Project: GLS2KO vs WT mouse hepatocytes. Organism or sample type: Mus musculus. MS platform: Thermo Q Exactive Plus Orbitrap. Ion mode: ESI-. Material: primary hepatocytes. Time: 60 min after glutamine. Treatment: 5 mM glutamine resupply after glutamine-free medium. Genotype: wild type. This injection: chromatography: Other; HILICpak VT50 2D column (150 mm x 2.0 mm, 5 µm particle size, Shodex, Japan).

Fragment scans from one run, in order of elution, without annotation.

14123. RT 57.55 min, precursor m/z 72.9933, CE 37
m/z (Th)	int
63.631	0.22
72.993	1.00

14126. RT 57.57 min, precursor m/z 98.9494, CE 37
m/z (Th)	int
82.954	0.04
98.949	1.00

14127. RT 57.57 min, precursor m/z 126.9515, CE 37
m/z (Th)	int
126.905	1.00

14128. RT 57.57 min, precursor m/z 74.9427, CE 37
m/z (Th)	int
72.993	1.00

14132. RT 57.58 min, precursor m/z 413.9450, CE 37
m/z (Th)	int
52.941	0.04
58.854	0.04
59.863	0.03
60.844	0.04
62.818	0.03
72.502	0.04
73.073	0.03
83.508	0.04
100.597	0.03
106.529	0.04
118.427	0.04
126.906	1.00
199.396	0.03
332.432	0.04

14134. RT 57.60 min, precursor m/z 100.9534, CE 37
m/z (Th)	int
84.951	1.00

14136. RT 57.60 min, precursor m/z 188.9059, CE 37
m/z (Th)	int
51.435	0.22
56.575	0.23
58.745	0.27
65.663	0.25
99.196	0.31
106.573	0.32
107.717	0.22
137.548	0.31
170.375	0.24
174.891	1.00

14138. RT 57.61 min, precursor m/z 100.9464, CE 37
m/z (Th)	int
84.952	0.04
100.946	1.00

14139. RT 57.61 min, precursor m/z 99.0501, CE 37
m/z (Th)	int
82.954	1.00

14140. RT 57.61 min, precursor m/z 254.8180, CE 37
m/z (Th)	int
83.045	0.02
126.905	1.00
179.827	0.02
254.818	0.09

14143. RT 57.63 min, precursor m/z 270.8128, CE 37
m/z (Th)	int
126.905	1.00

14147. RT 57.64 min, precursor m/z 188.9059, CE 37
m/z (Th)	int
58.002	0.73
95.108	0.81
126.905	1.00
131.096	0.80

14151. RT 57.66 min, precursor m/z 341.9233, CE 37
m/z (Th)	int
53.080	0.02
66.169	0.02
72.416	0.05
101.136	0.02
122.180	0.02
126.905	1.00
149.416	0.02
234.466	0.02

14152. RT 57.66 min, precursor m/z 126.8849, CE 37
m/z (Th)	int
126.905	1.00

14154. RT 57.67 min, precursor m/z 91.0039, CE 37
m/z (Th)	int
66.864	1.00
77.524	0.97

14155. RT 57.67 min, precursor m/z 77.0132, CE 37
m/z (Th)	int
50.504	0.20
53.994	0.18
54.505	0.23
56.083	0.23
72.429	0.39
77.013	1.00

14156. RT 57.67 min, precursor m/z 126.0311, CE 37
m/z (Th)	int
86.059	0.99
94.126	1.00

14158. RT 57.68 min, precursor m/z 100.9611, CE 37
m/z (Th)	int
84.951	1.00

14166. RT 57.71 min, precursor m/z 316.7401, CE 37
m/z (Th)	int
71.953	0.03
126.906	0.32
237.919	0.03
316.740	1.00

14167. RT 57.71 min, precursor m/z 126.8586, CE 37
m/z (Th)	int
126.905	1.00

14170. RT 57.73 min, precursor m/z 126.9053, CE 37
m/z (Th)	int
126.905	1.00

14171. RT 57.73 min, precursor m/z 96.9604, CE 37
m/z (Th)	int
59.907	0.03
69.052	0.04
71.054	0.15
79.958	0.06
80.934	0.03
92.028	0.04
96.960	1.00

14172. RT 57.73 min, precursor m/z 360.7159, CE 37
m/z (Th)	int
62.936	0.08
126.905	0.62
234.179	0.06
250.315	0.06
282.126	0.07
360.716	1.00

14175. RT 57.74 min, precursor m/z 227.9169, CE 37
m/z (Th)	int
55.958	0.19
71.014	0.24
71.018	1.00
100.926	0.23
126.905	0.31

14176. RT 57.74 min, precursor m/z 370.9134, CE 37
m/z (Th)	int
59.267	0.06
61.307	0.07
99.417	0.06
126.905	1.00
145.700	0.07
174.765	0.07
213.389	0.07
225.884	0.07
291.975	0.08

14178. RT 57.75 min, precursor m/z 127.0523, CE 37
m/z (Th)	int
126.905	1.00

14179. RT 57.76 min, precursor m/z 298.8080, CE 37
m/z (Th)	int
59.789	0.17
62.394	0.23
64.771	0.18
126.905	1.00
225.962	0.25

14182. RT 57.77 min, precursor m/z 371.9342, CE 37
m/z (Th)	int
126.905	1.00

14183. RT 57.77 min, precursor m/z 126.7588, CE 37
m/z (Th)	int
126.905	1.00
127.052	0.01

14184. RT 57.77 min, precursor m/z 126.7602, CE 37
m/z (Th)	int
126.905	1.00
127.052	0.01

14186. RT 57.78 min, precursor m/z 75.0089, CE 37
m/z (Th)	int
72.993	0.07
75.009	1.00

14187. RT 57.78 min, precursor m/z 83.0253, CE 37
m/z (Th)	int
72.284	0.07
83.025	1.00

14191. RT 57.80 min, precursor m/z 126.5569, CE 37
m/z (Th)	int
126.905	1.00

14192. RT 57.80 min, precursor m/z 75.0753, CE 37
m/z (Th)	int
72.993	1.00

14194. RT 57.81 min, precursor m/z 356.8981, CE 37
m/z (Th)	int
126.905	1.00

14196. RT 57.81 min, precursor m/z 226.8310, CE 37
m/z (Th)	int
99.926	0.61
99.962	0.02
121.154	0.02
226.831	1.00

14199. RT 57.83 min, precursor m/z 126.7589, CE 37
m/z (Th)	int
126.905	1.00

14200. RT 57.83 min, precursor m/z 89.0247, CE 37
m/z (Th)	int
51.519	0.22
65.317	0.28
73.634	0.21
87.274	0.27
89.025	1.00

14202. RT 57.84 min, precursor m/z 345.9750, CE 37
m/z (Th)	int
52.492	0.09
62.779	0.10
100.946	1.00
136.208	0.09
152.703	0.09
224.638	0.11
268.998	0.10
285.771	0.10

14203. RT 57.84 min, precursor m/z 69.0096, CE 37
m/z (Th)	int
59.810	0.80
69.010	1.00

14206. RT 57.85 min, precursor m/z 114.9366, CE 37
m/z (Th)	int
56.245	0.02
60.882	0.02
71.048	0.13
89.660	0.02
114.937	1.00

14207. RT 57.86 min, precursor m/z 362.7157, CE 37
m/z (Th)	int
57.117	0.08
72.841	0.08
126.905	0.79
218.198	0.07
362.716	1.00

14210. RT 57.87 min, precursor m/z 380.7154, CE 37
m/z (Th)	int
126.905	1.00
380.716	0.13

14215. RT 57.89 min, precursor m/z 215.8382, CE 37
m/z (Th)	int
54.999	0.02
126.905	0.51
138.019	0.02
168.902	0.02
215.839	1.00

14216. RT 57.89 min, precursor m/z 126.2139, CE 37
m/z (Th)	int
56.796	0.45
69.510	0.60
70.172	0.57
91.765	0.55
126.217	1.00

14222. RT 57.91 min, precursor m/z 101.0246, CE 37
m/z (Th)	int
84.951	1.00

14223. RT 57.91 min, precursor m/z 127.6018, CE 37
m/z (Th)	int
58.886	0.24
71.482	1.00
76.116	0.24
92.491	0.26
97.388	0.27
98.567	0.20

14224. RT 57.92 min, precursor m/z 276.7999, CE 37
m/z (Th)	int
92.980	0.03
126.905	1.00
197.938	0.04
276.800	0.84

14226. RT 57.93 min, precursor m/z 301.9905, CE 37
m/z (Th)	int
102.056	0.03
126.905	1.00

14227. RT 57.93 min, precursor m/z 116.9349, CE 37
m/z (Th)	int
60.010	0.04
73.030	0.37
116.935	1.00

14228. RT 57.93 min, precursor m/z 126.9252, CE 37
m/z (Th)	int
126.905	1.00

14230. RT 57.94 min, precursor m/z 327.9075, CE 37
m/z (Th)	int
126.906	1.00

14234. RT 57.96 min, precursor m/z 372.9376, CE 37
m/z (Th)	int
126.905	1.00

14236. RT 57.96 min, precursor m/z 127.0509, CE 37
m/z (Th)	int
126.905	1.00
127.049	0.01

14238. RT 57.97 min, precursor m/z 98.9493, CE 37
m/z (Th)	int
82.954	0.04
98.949	1.00

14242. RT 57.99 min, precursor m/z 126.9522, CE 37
m/z (Th)	int
126.905	1.00

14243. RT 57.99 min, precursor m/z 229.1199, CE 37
m/z (Th)	int
53.563	0.19
60.443	0.18
68.152	0.19
71.501	1.00
107.268	0.21
229.120	0.76

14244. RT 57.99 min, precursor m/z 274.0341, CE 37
m/z (Th)	int
56.068	0.13
89.182	0.14
95.648	0.15
98.949	1.00

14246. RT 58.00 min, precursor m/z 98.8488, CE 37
m/z (Th)	int
82.954	1.00

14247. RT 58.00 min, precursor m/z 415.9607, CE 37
m/z (Th)	int
66.472	0.02
69.495	0.02
74.780	0.02
87.578	0.02
87.610	0.02
90.023	0.03
126.905	1.00
192.063	0.03

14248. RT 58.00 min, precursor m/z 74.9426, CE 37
m/z (Th)	int
72.993	1.00

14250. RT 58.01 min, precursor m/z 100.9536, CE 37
m/z (Th)	int
84.951	1.00

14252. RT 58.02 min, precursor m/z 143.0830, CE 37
m/z (Th)	int
108.087	0.88
109.595	1.00

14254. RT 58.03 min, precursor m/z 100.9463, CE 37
m/z (Th)	int
84.951	0.04
100.946	1.00

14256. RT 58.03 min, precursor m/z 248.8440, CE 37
m/z (Th)	int
53.546	0.03
54.598	0.03
80.533	0.03
84.224	0.03
90.522	0.03
98.949	1.00
126.906	0.05
136.398	0.03
186.588	0.03
248.845	0.15

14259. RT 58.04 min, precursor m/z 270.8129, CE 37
m/z (Th)	int
126.906	1.00

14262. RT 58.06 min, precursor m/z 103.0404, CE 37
m/z (Th)	int
59.014	1.00
59.076	0.03
103.041	0.07

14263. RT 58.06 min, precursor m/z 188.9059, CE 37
m/z (Th)	int
59.106	0.42
67.439	0.45
72.392	1.00

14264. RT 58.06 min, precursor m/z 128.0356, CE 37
m/z (Th)	int
55.135	0.17
55.305	0.18
62.331	0.15
72.285	0.18
78.579	0.20
84.587	0.15
94.999	0.18
101.049	0.20
110.167	0.17
124.617	0.17
128.036	1.00

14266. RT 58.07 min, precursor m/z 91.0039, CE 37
m/z (Th)	int
71.133	1.00
71.137	0.48
78.515	0.21
80.228	0.20

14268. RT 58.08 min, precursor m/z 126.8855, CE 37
m/z (Th)	int
126.905	1.00

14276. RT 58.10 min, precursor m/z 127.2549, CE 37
m/z (Th)	int
126.905	1.00

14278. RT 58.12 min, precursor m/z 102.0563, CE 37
m/z (Th)	int
71.254	1.00
78.673	0.20
102.056	0.52

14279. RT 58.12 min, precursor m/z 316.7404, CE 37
m/z (Th)	int
85.919	0.02
126.905	0.24
221.956	0.03
316.741	1.00
